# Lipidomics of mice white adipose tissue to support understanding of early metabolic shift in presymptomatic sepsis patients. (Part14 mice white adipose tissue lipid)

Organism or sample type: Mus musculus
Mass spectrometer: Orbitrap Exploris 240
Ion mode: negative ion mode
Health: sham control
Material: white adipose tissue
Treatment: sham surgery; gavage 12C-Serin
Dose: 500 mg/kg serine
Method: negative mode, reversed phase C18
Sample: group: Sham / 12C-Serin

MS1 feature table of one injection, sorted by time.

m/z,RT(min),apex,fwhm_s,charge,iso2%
397.226,2.20,9.4e4,4,-,-
943.421,2.20,9.2e4,3,-,-
496.224,2.20,8.8e4,5,-,-
253.217,2.21,1.7e5,4,-,-
343.994,2.21,1.3e5,7,-,-
588.172,2.21,9.8e4,5,1,-
808.112,2.21,9.0e4,5,-,-
805.395,2.22,2.5e5,5,1,-
801.399,2.22,2.3e5,5,-,-
513.226,2.22,1.9e5,6,-,-
804.398,2.22,1.9e5,5,-,-
415.192,2.23,1.3e5,5,-,-
305.917,2.23,1.1e5,7,-,-
458.128,2.24,5.8e5,5,1,-
452.139,2.24,3.5e5,5,-,-
239.949,2.24,2.9e5,6,-,-
203.087,2.24,2.5e5,9,-,-
352.853,2.24,1.6e5,4,-,-
231.931,2.24,1.6e5,4,-,-
513.116,2.24,1.3e5,5,-,-
353.142,2.24,1.2e5,6,1,-
205.988,2.24,1.2e5,7,-,-
449.043,2.24,1.1e5,3,-,-
462.168,2.24,1.0e5,5,-,-
465.207,2.24,9.5e4,4,-,-
666.005,2.25,6.3e5,3,1,32
221.025,2.25,4.0e5,51,1,-
303.233,2.25,3.6e5,4,1,-
217.865,2.25,2.6e5,8,-,-
382.145,2.25,2.4e5,4,1,-
300.026,2.25,2.3e5,4,-,-
680.057,2.25,2.2e5,5,1,-
477.141,2.25,2.2e5,4,1,-
488.116,2.25,2.1e5,3,-,-
517.241,2.25,1.6e5,5,-,-
489.246,2.25,1.6e5,4,-,-
301.023,2.25,1.5e5,4,-,-
859.347,2.25,1.2e5,3,1,-
494.160,2.25,1.2e5,3,-,-
532.150,2.25,1.1e5,9,-,-
512.166,2.25,1.0e5,7,-,-
241.946,2.25,9.5e4,7,-,-
227.894,2.25,9.5e4,6,-,-
635.075,2.26,8.1e5,4,1,22
584.078,2.26,3.3e5,3,1,34
717.104,2.26,1.6e5,4,-,-
718.105,2.26,1.4e5,3,1,-
466.071,2.26,1.2e5,3,-,-
431.032,2.26,1.1e5,9,1,49
474.103,2.26,1.1e5,3,-,-
655.976,2.28,5.4e5,4,1,64
637.048,2.28,3.4e5,3,1,43
414.059,2.28,1.9e5,5,1,101
239.903,2.28,1.2e5,16,-,-
591.119,2.28,1.2e5,5,-,-
424.087,2.28,1.0e5,3,-,-
655.064,2.28,9.7e4,5,1,-
447.064,2.29,6.8e5,4,1,23
785.092,2.29,4.3e5,3,1,-
215.868,2.29,3.3e5,7,-,-
816.021,2.29,2.8e5,4,1,47
493.242,2.29,2.3e5,8,-,-
670.030,2.29,2.1e5,7,1,-
707.076,2.29,2.1e5,3,1,84
645.948,2.29,2.1e5,4,1,81
734.102,2.29,1.9e5,10,-,-
735.096,2.29,1.2e5,3,-,-
736.094,2.29,9.4e4,4,-,-
651.105,2.30,4.7e5,5,1,21
257.819,2.30,1.4e5,7,-,-
502.138,2.30,1.4e5,7,1,70
672.005,2.31,5.5e5,3,1,66
256.955,2.31,4.9e5,8,-,-
653.079,2.31,4.5e5,3,1,33
805.993,2.31,4.0e5,4,1,76
682.035,2.31,3.2e5,4,1,28
788.067,2.31,1.8e5,4,-,-
789.065,2.31,1.5e5,3,1,-
261.892,2.31,1.5e5,5,-,-
683.058,2.31,1.3e5,5,1,-
701.981,2.31,1.0e5,3,1,62
797.962,2.31,9.9e4,3,1,-
676.003,2.31,9.6e4,3,-,-
263.889,2.31,9.5e4,6,-,-
662.978,2.31,9.4e4,3,-,-
795.964,2.31,9.4e4,4,-,-
221.842,2.32,4.1e5,6,-,-
205.840,2.32,3.4e5,7,-,-
299.002,2.32,2.0e5,6,-,-
663.974,2.32,1.6e5,3,-,-
480.150,2.32,1.5e5,3,-,-
255.822,2.32,1.2e5,5,-,-
661.978,2.32,1.2e5,3,-,-
518.124,2.32,1.1e5,3,-,-
691.953,2.32,9.0e4,3,1,109
210.950,2.33,5.9e5,7,-,-
341.049,2.33,2.3e5,5,1,-
229.874,2.33,1.6e5,7,-,-
231.917,2.33,1.1e5,7,-,-
204.974,2.33,9.8e4,6,-,-
232.764,2.34,2.3e5,7,-,-
660.001,2.34,1.7e5,5,-,-
234.761,2.34,1.6e5,5,-,-
608.987,2.35,6.0e5,3,-,-
619.016,2.35,3.7e5,3,-,-
645.992,2.36,4.8e5,3,1,78
645.072,2.36,4.1e5,2,-,-
551.011,2.36,4.0e5,2,-,-
620.091,2.36,3.5e5,2,-,-
203.074,2.38,7.1e5,5,-,-
604.043,2.38,3.8e5,3,-,-
248.900,2.38,2.7e5,7,-,-
223.028,2.40,6.5e5,7,-,-
201.071,2.40,6.0e5,4,-,-
371.066,2.40,5.4e5,4,-,-
551.147,2.40,4.4e5,5,-,-
372.901,2.40,3.7e5,8,-,-
227.493,2.40,3.3e5,5,-,-
400.129,2.40,2.0e5,5,-,-
474.183,2.41,7.4e5,3,-,-
249.978,2.41,6.3e5,7,-,-
291.200,2.41,5.7e5,3,-,-
265.148,2.41,5.5e5,3,-,-
502.084,2.41,5.2e5,5,-,-
288.936,2.41,4.9e5,7,-,-
225.897,2.41,4.6e5,5,-,-
320.886,2.41,3.7e5,5,-,-
696.366,2.41,2.7e5,4,-,-
219.892,2.41,2.5e5,11,-,-
448.108,2.41,2.4e5,3,-,-
398.132,2.42,7.9e5,5,-,-
694.366,2.42,7.9e5,3,-,-
413.212,2.42,6.0e5,3,-,-
235.926,2.42,5.9e5,7,-,-
239.949,2.42,5.8e5,3,-,-
215.868,2.42,4.9e5,31,-,-
277.184,2.42,4.6e5,3,-,-
491.189,2.42,4.6e5,5,-,-
938.630,2.42,4.0e5,3,-,-
538.148,2.42,3.4e5,3,-,-
217.866,2.42,3.2e5,31,-,-
293.179,2.42,3.1e5,3,-,-
415.094,2.42,2.8e5,5,-,-
305.215,2.42,2.5e5,4,-,-
454.134,2.42,2.2e5,4,-,-
310.931,2.42,2.2e5,5,-,-
686.335,2.43,4.9e5,5,1,-
658.390,2.43,4.5e5,4,-,-
229.921,2.43,4.3e5,9,-,-
521.082,2.43,4.3e5,3,1,-
313.078,2.43,3.2e5,5,-,-
454.098,2.43,3.0e5,3,-,-
600.118,2.43,2.9e5,4,-,-
732.067,2.43,1.8e5,3,-,-
795.223,2.43,1.7e5,4,-,-
299.026,2.44,2.3e5,7,-,-
297.047,2.44,1.4e5,3,-,-
373.045,2.45,8.0e5,4,1,20
408.161,2.45,6.1e5,6,-,-
710.075,2.45,1.9e5,3,-,-
365.884,2.45,1.5e5,30,-,-
669.107,2.45,1.3e5,3,-,-
571.112,2.45,1.2e5,3,-,-
310.870,2.45,1.1e5,3,-,-
707.076,2.46,2.7e5,3,-,-
294.885,2.46,1.4e5,28,-,-
321.904,2.46,1.1e5,43,-,-
623.090,2.47,5.2e5,4,1,28
642.015,2.47,3.2e5,3,-,-
652.044,2.47,2.9e5,3,-,-
785.092,2.47,2.4e5,5,-,-
644.013,2.47,2.2e5,3,-,-
805.993,2.47,1.7e5,3,1,-
816.021,2.47,1.1e5,3,-,-
595.095,2.47,9.8e4,3,-,-
651.104,2.48,3.2e5,5,1,32
598.007,2.48,2.5e5,5,1,19
680.057,2.48,2.0e5,4,1,41
597.010,2.48,1.8e5,7,-,-
631.985,2.48,1.8e5,3,1,74
456.131,2.48,9.9e4,8,-,-
670.028,2.49,2.5e5,4,1,61
578.085,2.49,1.5e5,5,1,-
504.134,2.49,9.7e4,11,-,-
585.981,2.52,1.5e5,8,1,83
492.109,2.52,1.2e5,28,1,81
547.092,2.53,2.5e5,4,1,24
566.017,2.53,1.7e5,4,1,51
261.892,2.53,1.4e5,26,-,-
402.059,2.53,1.0e5,4,-,-
555.988,2.53,1.0e5,5,1,94
419.180,2.55,2.0e5,4,1,-
207.976,2.55,1.1e5,27,-,-
729.995,2.57,9.6e4,4,1,73
341.049,2.58,2.7e5,27,-,-
210.950,2.62,5.5e5,28,-,-
607.059,2.62,4.9e5,5,1,27
625.984,2.62,3.0e5,5,1,57
615.955,2.62,2.7e5,4,1,93
636.013,2.62,1.1e5,5,1,38
299.002,2.64,1.8e5,28,1,-
493.242,2.65,2.1e5,29,-,-
547.092,2.65,1.3e5,5,1,-
566.017,2.65,9.9e4,6,1,64
468.150,2.66,2.5e5,4,1,72
504.128,2.66,2.1e5,3,1,87
255.822,2.67,1.4e5,28,-,-
428.074,2.67,1.2e5,5,1,84
680.057,2.67,1.2e5,5,1,46
466.090,2.70,3.0e5,4,1,85
671.100,2.70,2.5e5,3,1,41
229.874,2.70,1.7e5,30,-,-
785.093,2.70,1.1e5,4,1,29
476.119,2.70,1.0e5,4,-,-
256.955,2.74,4.6e5,30,-,-
232.764,2.74,2.3e5,35,-,-
465.304,2.74,1.4e5,5,1,-
313.968,2.75,9.4e4,26,1,-
234.761,2.78,1.9e5,33,-,-
204.974,2.78,1.4e5,27,-,-
230.766,2.80,1.5e5,34,-,-
223.840,2.80,8.8e4,27,-,-
680.057,2.82,1.8e5,5,1,38
419.180,2.82,1.8e5,5,1,-
660.000,2.82,1.6e5,6,1,108
670.028,2.83,4.1e5,5,1,74
651.104,2.83,3.1e5,6,1,40
219.845,2.84,6.8e5,28,-,-
207.837,2.84,5.0e5,28,-,-
209.834,2.84,1.8e5,27,-,-
303.939,2.84,1.5e5,24,-,-
502.138,2.84,1.3e5,28,-,-
205.840,2.85,5.0e5,27,-,-
221.842,2.88,4.5e5,27,-,-
263.889,2.88,1.1e5,26,-,-
305.936,2.88,9.4e4,24,-,-
742.051,2.92,6.8e5,7,-,-
779.028,2.92,1.9e5,6,-,-
781.027,2.92,1.3e5,7,-,-
772.992,2.93,6.9e5,7,-,-
770.996,2.93,6.3e5,7,-,-
769.129,2.93,3.6e5,7,1,-
203.074,2.93,3.6e5,6,-,-
752.080,2.93,3.2e5,6,-,-
201.071,2.93,2.9e5,4,-,-
805.058,2.93,2.9e5,7,-,-
778.026,2.93,2.2e5,7,-,-
227.493,2.93,2.0e5,6,-,-
751.041,2.93,1.7e5,3,-,-
253.773,2.93,1.5e5,9,-,-
241.057,2.94,5.1e5,5,-,-
699.125,2.94,4.1e5,6,1,47
697.127,2.94,3.5e5,7,-,-
1270.229,2.94,3.0e5,5,1,-
672.149,2.94,3.0e5,3,-,-
680.159,2.94,2.8e5,4,-,-
806.058,2.94,2.5e5,6,-,-
1307.206,2.94,2.1e5,5,-,-
755.034,2.94,1.9e5,6,-,-
502.859,2.94,1.8e5,16,-,-
768.129,2.94,1.6e5,6,-,-
638.833,2.94,1.5e5,9,-,-
771.066,2.94,1.1e5,8,-,-
240.059,2.95,6.5e5,5,-,-
298.047,2.95,6.3e5,5,-,-
758.025,2.95,4.0e5,7,-,-
224.028,2.95,3.6e5,5,-,-
636.151,2.95,3.4e5,4,-,-
299.044,2.95,3.4e5,5,-,-
793.109,2.95,3.4e5,7,1,46
822.063,2.95,3.1e5,7,1,-
709.078,2.95,2.9e5,6,-,-
701.047,2.95,2.7e5,3,-,-
699.050,2.95,2.4e5,5,-,-
738.080,2.95,2.3e5,5,-,-
710.078,2.95,2.2e5,3,1,-
775.988,2.95,2.2e5,7,-,-
768.053,2.95,2.1e5,7,-,-
570.846,2.95,2.0e5,16,-,-
716.157,2.95,1.8e5,5,-,-
780.027,2.95,1.4e5,7,-,-
489.829,2.95,1.3e5,33,-,-
635.150,2.96,5.1e5,5,-,-
225.025,2.96,4.3e5,3,-,-
775.105,2.96,4.0e5,6,1,50
743.052,2.96,3.7e5,7,-,-
750.041,2.96,3.2e5,8,-,-
741.011,2.96,3.0e5,7,-,-
798.026,2.96,2.8e5,5,-,-
698.128,2.96,2.7e5,6,-,-
255.770,2.96,2.6e5,6,-,-
753.081,2.96,2.2e5,6,-,-
359.084,2.96,2.0e5,4,-,-
689.138,2.96,2.0e5,7,-,-
813.035,2.96,1.9e5,7,-,-
691.136,2.96,1.8e5,4,-,-
771.129,2.96,1.8e5,6,-,-
1333.207,2.96,1.5e5,5,-,-
836.076,2.96,1.4e5,8,-,-
740.079,2.96,1.4e5,3,-,-
804.058,2.97,4.8e5,7,-,-
741.135,2.97,3.4e5,6,1,47
637.149,2.97,2.5e5,3,-,-
807.057,2.97,1.3e5,6,-,-
773.990,2.99,6.5e5,7,1,-
732.023,2.99,5.6e5,7,1,-
757.025,2.99,5.4e5,8,-,-
759.022,2.99,3.9e5,7,1,-
767.053,2.99,2.8e5,8,-,-
814.032,2.99,2.2e5,7,-,-
731.119,2.99,1.6e5,6,-,-
763.033,2.99,1.2e5,3,-,-
812.034,3.00,3.1e5,7,-,-
788.054,3.00,1.8e5,7,-,-
341.049,3.01,1.3e5,4,-,-
769.052,3.01,9.8e4,3,-,-
299.002,3.02,1.5e5,5,-,-
729.995,3.02,1.1e5,3,-,-
522.136,3.03,2.8e5,3,1,-
954.282,3.03,2.7e5,3,1,106
964.310,3.03,2.1e5,2,1,52
936.357,3.03,1.4e5,2,1,-
935.357,3.03,1.4e5,4,-,-
631.077,3.03,1.3e5,7,1,-
494.105,3.03,1.0e5,3,-,-
486.159,3.04,4.9e5,4,1,-
384.161,3.04,4.2e5,7,-,-
570.210,3.04,2.8e5,3,1,-
505.172,3.04,2.6e5,3,1,28
745.116,3.04,2.5e5,5,-,-
461.116,3.04,1.9e5,18,1,-
746.117,3.04,1.9e5,4,1,-
457.298,3.04,1.7e5,4,1,-
560.182,3.04,1.1e5,4,-,-
526.173,3.04,1.0e5,3,1,-
445.275,3.05,3.6e5,4,1,-
480.170,3.05,3.2e5,3,-,-
505.051,3.05,2.5e5,4,1,28
393.277,3.05,2.3e5,3,-,-
356.165,3.05,2.2e5,5,-,-
723.595,3.05,1.6e5,3,-,-
490.199,3.05,1.5e5,4,-,-
486.114,3.05,1.3e5,5,-,-
791.124,3.05,1.0e5,4,1,-
308.908,3.05,1.0e5,44,-,-
512.166,3.05,9.2e4,9,1,-
476.085,3.06,3.3e5,5,1,67
436.132,3.06,2.7e5,4,-,-
365.884,3.06,1.6e5,11,-,-
576.119,3.06,1.4e5,5,-,-
389.212,3.06,1.4e5,3,-,-
677.424,3.06,1.3e5,4,1,-
712.373,3.06,1.1e5,5,1,88
431.032,3.06,1.1e5,5,1,-
517.277,3.06,1.0e5,5,-,-
713.094,3.06,9.9e4,4,-,-
355.158,3.07,6.0e5,5,-,-
420.068,3.07,5.4e5,5,1,11
421.226,3.07,4.8e5,5,1,-
594.395,3.07,4.2e5,4,1,10
374.132,3.07,3.7e5,5,1,29
440.155,3.07,3.4e5,4,1,62
255.233,3.07,3.1e5,4,1,-
446.160,3.07,2.9e5,4,1,-
417.207,3.07,2.8e5,4,1,-
215.868,3.07,2.8e5,9,-,-
221.889,3.07,2.7e5,7,-,-
467.190,3.07,2.6e5,5,1,-
229.921,3.07,2.3e5,6,-,-
217.866,3.07,2.1e5,8,-,-
231.917,3.07,2.0e5,7,-,-
627.441,3.07,1.6e5,3,-,-
636.338,3.07,1.6e5,4,1,75
610.390,3.07,1.2e5,4,1,-
309.174,3.07,1.2e5,5,-,-
430.097,3.07,1.2e5,3,-,-
450.184,3.07,1.1e5,4,-,-
656.395,3.07,1.1e5,3,-,-
646.367,3.07,1.0e5,3,-,-
460.213,3.07,1.0e5,3,-,-
438.128,3.07,9.3e4,3,-,-
241.946,3.07,9.3e4,7,-,-
651.124,3.07,8.9e4,7,-,-
219.892,3.08,2.9e5,6,-,-
239.949,3.08,2.2e5,7,-,-
299.026,3.08,1.4e5,5,-,-
414.079,3.08,1.2e5,5,-,-
385.163,3.08,9.6e4,6,-,-
223.886,3.08,9.2e4,6,-,-
433.871,3.08,9.1e4,7,-,-
225.897,3.10,2.0e5,11,-,-
207.837,3.11,2.6e5,9,-,-
205.840,3.11,2.4e5,9,-,-
725.122,3.12,6.2e5,3,1,47
744.047,3.12,5.9e5,3,1,76
219.845,3.12,4.2e5,10,-,-
734.019,3.12,3.8e5,3,1,104
221.842,3.12,2.8e5,10,-,-
738.014,3.12,1.8e5,3,-,-
341.049,3.12,1.3e5,3,-,-
